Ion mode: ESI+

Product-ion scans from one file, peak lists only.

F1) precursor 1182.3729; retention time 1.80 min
126.0913(6);298.0608(5);324.0403(5);342.0506(12);360.0614(7);399.1088(8);414.0353(14);458.1458(6);462.1405(16);486.1403(5);546.1618(9);572.1409(8);600.1354(8);618.1466(100)

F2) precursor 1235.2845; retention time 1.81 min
126.0913(8);230.0328(6);298.0602(7);324.0395(7);342.0507(17);360.0606(8);399.1081(10);414.0353(17);458.1458(6);462.1404(18);546.1618(12);572.1407(7);600.1352(10);618.1464(100)

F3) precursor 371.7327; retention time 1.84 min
86.0965(100);87.0553(2);87.0999(2);158.0926(2);175.1189(8);199.1804(23);200.1395(2);212.0663(2);227.1752(6);228.1342(3);229.0936(4);271.1762(2);288.2027(2);371.7348(2)

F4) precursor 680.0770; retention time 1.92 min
249.9561(11);367.9612(100);385.9715(30);411.0043(31);424.9826(18);442.9928(13);454.9933(30);473.0039(14);488.0038(44);506.0150(14);542.0246(18);545.0249(18);560.0357(76);563.0355(16)

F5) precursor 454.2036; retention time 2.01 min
88.0215(3);88.0393(1);117.0004(1);135.0109(3);158.0634(3);188.0738(7);204.0688(100);206.0302(7);206.0844(3);293.0989(3);321.0934(4);339.1040(4);391.1353(6);409.1460(3)

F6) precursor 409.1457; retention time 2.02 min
88.0215(5);88.0392(2);117.0004(2);135.0109(6);136.0427(1);158.0634(6);188.0738(6);204.0688(100);206.0302(7);206.0842(3);293.0985(1);321.0933(2);339.1041(3)

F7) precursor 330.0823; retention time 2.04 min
118.0319(1);119.0352(1);120.0278(1);161.0711(1);162.0742(1);174.0746(2);175.0827(1);202.1058(1);217.0971(2);218.1004(7);231.1092(1);232.1159(1);298.0551(1);330.0822(100)

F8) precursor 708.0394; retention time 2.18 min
165.1387(5);173.0741(3);181.1334(7);182.1413(8);213.1054(3);215.1213(100);246.0852(14);247.0932(29);273.0722(4);291.0830(72);293.0997(4);300.0039(5);618.0750(9);636.0857(49)

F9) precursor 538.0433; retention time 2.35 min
86.0964(4);120.0806(5);173.0711(2);203.9451(1);233.1649(1);261.1583(2);278.1173(1);304.9887(27);322.9817(25);350.9765(100);433.0700(1)

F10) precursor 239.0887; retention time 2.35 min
239.0889(100)

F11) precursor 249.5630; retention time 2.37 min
86.0966(8);101.0055(35);113.0293(11);119.0162(12);119.9933(5);128.0527(100);161.0708(7);173.0709(16);174.0573(20);174.0786(30);195.0710(5);196.0426(14);215.0815(5);247.0535(5)

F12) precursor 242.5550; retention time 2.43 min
101.0055(24);104.0164(10);113.0293(11);119.0160(8);120.0443(9);128.0527(100);137.0232(17);159.0587(13);174.0578(7);174.0786(8);178.0320(33);206.0270(17);208.0426(8);224.0377(11)

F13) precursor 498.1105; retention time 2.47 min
166.0686(6);173.0713(5);200.0943(6);210.0581(5);291.0833(8);293.0416(62);293.0791(11);295.0948(9);325.0677(100);327.0672(15);383.0931(5);428.1154(11);466.0923(6);480.1484(9)

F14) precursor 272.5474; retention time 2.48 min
81.0336(1);86.0965(9);132.1018(2);137.0233(100);138.0267(2);192.9809(4);194.0445(2);210.9912(7);236.0231(3);250.0023(1);252.0151(1);254.0334(6);261.0394(1);268.0128(8)

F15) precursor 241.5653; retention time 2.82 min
85.0106(4);101.0055(33);119.0161(18);120.0443(22);127.0449(7);142.0321(9);142.0684(100);161.0708(12);173.0709(45);176.0196(5);188.0738(39);190.0319(21);207.0586(15);211.0897(5)

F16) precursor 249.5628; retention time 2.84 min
85.0107(3);101.0056(38);104.0164(9);119.0161(18);127.0449(7);135.9885(5);142.0685(100);142.1101(3);173.0739(18);187.0661(6);188.0739(30);191.0810(3);206.0543(5);208.0427(12)

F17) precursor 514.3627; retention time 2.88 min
86.0965(15);173.0708(5);174.0786(3);200.0941(8);215.0815(4);270.1811(2);284.1962(2);293.0412(23);294.0441(8);295.0373(39);325.0674(54);326.0703(18);327.0641(100);482.1061(2)

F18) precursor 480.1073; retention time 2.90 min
173.0709(7);174.0787(3);199.0864(4);200.0942(21);228.0895(1);229.0975(1);230.0670(1);293.0412(100)

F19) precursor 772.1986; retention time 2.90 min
173.0710(17);200.0944(11);201.1021(25);261.0690(30);262.0771(25);291.0831(15);293.0415(45);293.0973(24);295.0567(25);327.0290(53);398.0659(60);567.1221(15);585.1326(100);772.1997(17)

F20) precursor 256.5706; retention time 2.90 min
101.0055(39);119.0161(23);120.0442(9);127.0449(6);142.0684(100);173.0709(12);174.0785(8);176.0943(7);178.0320(17);187.0660(9);188.0738(26);202.0791(10);206.0270(19);238.0533(8)

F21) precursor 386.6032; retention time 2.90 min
125.1072(2);160.0630(2);173.0709(10);174.0787(2);188.0739(4);201.1021(3);206.0526(3);214.1310(5);234.0655(15);262.0768(4);276.0721(3);293.0698(100);324.0627(5);326.0209(3)

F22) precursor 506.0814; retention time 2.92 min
247.9761(2);265.9883(24);273.0263(1);283.9988(31);291.0378(12);301.0041(1);303.0377(6);319.0148(100);337.0253(44);435.0442(10);460.0937(5);506.0813(72)

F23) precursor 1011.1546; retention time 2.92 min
265.9883(4);283.9990(10);291.0378(6);303.0377(2);319.0149(52);337.0255(31);435.0443(7);460.0942(3);506.0815(100)

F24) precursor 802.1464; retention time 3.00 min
144.0478(1);190.0319(7);265.9883(3);283.9990(10);291.0378(6);297.0726(13);303.0374(2);319.0150(53);337.0256(31);360.0411(1);435.0446(6);460.0943(3);506.0816(100)

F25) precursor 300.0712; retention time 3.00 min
144.0477(10);145.0513(9);146.0433(10);147.0469(7);173.0708(3);174.0744(8);180.0311(5);181.0340(4);190.0319(20);191.0352(60);192.0267(21);193.0307(53);208.0617(3);300.0715(100)

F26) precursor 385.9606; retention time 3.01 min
234.9746(6);250.9691(2);251.9774(6);252.9852(6);266.9460(3);274.9933(2);284.9567(14);294.9415(2);302.9882(20);303.9960(2);318.9655(8);319.9732(25);347.9894(2);349.9838(100)

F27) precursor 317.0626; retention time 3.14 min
120.0443(31);176.0165(8);178.0321(31);188.0740(4);194.0270(4);204.0477(3);207.0626(4);214.1313(9);222.0221(100);223.0252(4);249.0503(4);291.0831(9);308.0571(61);317.0597(7)

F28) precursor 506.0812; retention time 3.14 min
247.9777(2);265.9882(18);273.0278(2);283.9988(36);291.0377(12);303.0385(5);319.0147(100);337.0253(51);360.0412(2);435.0446(10);460.0931(6);506.0813(77)

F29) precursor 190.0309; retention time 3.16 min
107.9060(3);113.9636(2);120.0443(21);121.0281(2);125.9166(1);130.0650(1);143.9270(1);144.0636(1);148.9772(3);149.0234(5);163.0214(7);166.9431(8);166.9876(6);190.0320(100)

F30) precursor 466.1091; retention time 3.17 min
112.0215(6);116.0164(4);126.0549(5);130.0320(3);137.0055(5);142.0321(5);154.0319(4);158.0092(7);172.0603(15);178.0320(4);180.0476(15);190.0319(11);277.0463(4);295.0568(100)
